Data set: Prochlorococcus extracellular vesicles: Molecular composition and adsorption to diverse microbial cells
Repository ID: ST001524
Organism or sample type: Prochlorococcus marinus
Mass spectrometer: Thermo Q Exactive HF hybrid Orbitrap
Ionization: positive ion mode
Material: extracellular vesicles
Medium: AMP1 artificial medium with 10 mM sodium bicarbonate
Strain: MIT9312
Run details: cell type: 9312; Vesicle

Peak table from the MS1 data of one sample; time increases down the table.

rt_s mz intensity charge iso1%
536 89.071 5.5e4 - -
538 718.022 2.4e5 - -
539 663.058 4.0e4 - -
541 85.077 5.5e5 - -
543 114.559 3.5e5 - -
543 554.557 8.5e4 - -
543 755.096 6.2e4 - -
543 170.994 3.9e4 - -
545 95.061 2.8e5 - -
546 224.031 4.8e4 - -
547 127.050 1.2e5 - -
547 260.060 5.8e4 - -
548 720.019 1.9e5 - -
548 252.144 4.2e4 - -
550 347.000 4.4e4 - -
550 735.994 3.9e4 - -
551 714.028 1.0e5 - -
551 733.995 5.0e4 - -
551 243.226 3.9e4 - -
552 224.034 4.7e4 - -
553 185.201 4.8e4 - -
554 761.087 4.1e4 - -
555 724.013 6.4e4 - -
556 97.077 5.7e5 - -
557 228.207 8.4e4 - -
558 192.138 1.6e5 - -
560 139.050 8.2e4 - -
561 123.041 4.1e5 - -
562 106.087 3.0e5 - -
563 310.550 6.7e4 - -
564 577.564 3.9e4 - -
565 88.076 3.0e5 - -
565 86.097 4.1e4 - -
566 368.546 6.2e4 - -
566 314.544 4.2e4 - -
566 396.045 4.0e4 - -
566 383.217 4.0e4 - -
567 164.093 4.8e4 - -
567 90.092 2.7e5 - -
567 202.041 4.8e4 - -
567 115.059 3.9e4 - -
568 108.081 6.3e4 - -
569 98.097 4.0e4 - -
571 94.546 9.4e4 - -
571 556.554 4.6e4 - -
572 213.094 9.2e4 - -
573 102.128 4.4e5 - -
573 101.071 4.1e5 - -
573 142.098 8.1e4 - -
573 868.080 5.5e4 - -
573 121.053 5.2e4 - -
573 89.071 4.2e4 - -
574 396.045 4.3e4 - -
574 216.085 4.1e4 - -
575 171.186 5.9e4 - -
576 94.546 8.4e4 - -
576 155.118 4.4e4 - -
577 91.055 2.5e5 1 9
577 119.082 1.9e5 - -
578 160.076 1.2e5 - -
578 668.051 5.8e4 - -
578 827.061 4.2e4 - -
578 106.066 4.1e4 - -
578 291.934 3.9e4 - -
579 146.118 7.6e4 - -
580 122.072 4.0e5 - -
580 661.061 5.7e4 - -
580 761.025 4.4e4 - -
582 190.144 5.8e4 - -
582 475.551 5.3e4 - -
585 110.072 4.1e5 - -
585 602.067 4.6e4 - -
585 89.071 4.3e4 - -
586 684.203 4.9e4 - -
586 581.557 4.6e4 - -
586 170.958 3.9e4 - -
587 577.564 7.1e4 - -
588 190.107 3.7e5 1 14
588 715.565 1.5e5 - -
588 241.034 6.3e4 - -
588 604.564 4.1e4 - -
589 97.077 5.4e5 - -
589 548.066 1.0e5 - -
589 94.546 8.7e4 - -
589 141.051 7.9e4 - -
590 659.065 7.8e4 - -
590 657.067 5.3e4 - -
590 794.569 4.0e4 - -
590 601.018 3.9e4 - -
591 157.170 5.1e5 1 13
591 119.082 2.6e5 - -
591 161.082 3.9e4 - -
592 527.556 6.8e4 - -
593 194.070 5.4e4 - -
593 193.134 4.6e4 - -
594 528.554 4.5e4 - -
595 156.978 5.4e4 - -
596 739.569 7.6e4 - -
596 343.041 5.7e4 - -
596 717.559 5.6e4 - -
596 600.020 5.1e4 - -
596 419.052 4.7e4 - -
597 392.051 2.4e5 - -
597 654.072 1.3e5 - -
597 613.051 5.7e4 - -
597 115.059 5.5e4 - -
597 496.061 5.0e4 - -
597 97.077 4.9e5 - -
597 876.071 4.5e5 - -
597 505.048 3.3e5 - -
597 549.065 2.4e5 - -
597 310.550 1.0e5 - -
597 722.052 9.7e4 - -
597 580.559 8.6e4 - -
597 827.062 5.5e4 - -
598 110.072 3.7e5 - -
598 714.566 1.8e5 - -
598 200.002 5.3e4 - -
598 213.094 5.3e4 - -
598 762.025 4.3e4 - -
598 822.068 4.1e4 - -
598 245.186 4.0e4 - -
598 202.959 3.9e4 - -
599 210.197 5.1e4 - -
599 504.049 4.4e4 - -
600 607.559 5.1e4 - -
601 196.067 5.0e4 - -
601 454.042 4.9e4 - -
601 737.571 3.9e4 - -
602 445.055 4.5e5 - -
602 608.059 3.2e5 - -
602 214.017 4.9e4 - -
602 214.191 3.9e4 - -
603 723.052 3.9e5 - -
603 88.113 2.5e5 - -
603 341.045 1.9e5 - -
603 555.556 1.1e5 - -
603 578.561 9.9e4 - -
603 346.038 7.0e4 - -
603 291.038 5.7e4 - -
603 368.546 5.5e4 - -
604 419.552 4.0e5 - -
604 180.138 1.1e5 - -
604 818.073 4.4e4 - -
605 143.154 2.5e5 - -
605 367.547 1.2e5 - -
605 422.547 8.5e4 - -
605 738.571 5.4e4 - -
605 469.560 5.0e4 - -
605 284.047 4.0e4 - -
606 365.550 2.3e5 - -
606 551.560 1.4e5 - -
606 496.061 4.9e4 - -
606 362.554 3.9e4 - -
607 755.096 4.3e4 - -
608 230.047 1.4e5 - -
608 314.544 5.7e4 - -
608 142.120 5.5e4 - -
608 286.044 5.1e4 - -
608 200.164 5.1e4 - -
608 415.558 4.6e4 - -
608 742.563 4.0e4 - -
609 418.553 4.3e5 - -
609 417.555 2.8e5 - -
609 337.051 2.1e5 - -
609 394.048 1.7e5 - -
609 601.069 9.8e4 - -
609 550.562 8.6e4 - -
609 527.556 7.5e4 - -
609 581.556 5.6e4 - -
609 759.030 4.3e4 - -
609 549.563 3.9e4 - -
610 875.072 5.6e5 - -
610 871.078 3.9e5 - -
610 552.560 2.0e5 - -
610 443.057 1.6e5 - -
610 416.556 1.4e5 - -
610 208.133 1.3e5 - -
610 579.560 1.2e5 - -
610 363.553 1.1e5 - -
610 871.576 8.3e4 - -
610 740.566 7.3e4 - -
610 876.569 7.0e4 - -
610 717.560 5.9e4 - -
610 663.058 5.2e4 - -
610 605.562 5.0e4 - -
610 92.037 4.8e4 - -
610 396.045 4.7e4 - -
610 178.041 4.3e4 - -
610 151.087 3.9e4 - -
611 472.555 1.5e5 - -
611 470.558 1.1e5 - -
611 523.561 4.3e4 - -
612 104.071 5.6e5 - -
612 557.053 2.3e5 - -
612 312.547 2.0e5 - -
612 313.545 1.0e5 - -
612 524.560 8.3e4 - -
612 759.089 4.8e4 - -
612 720.056 3.3e5 - -
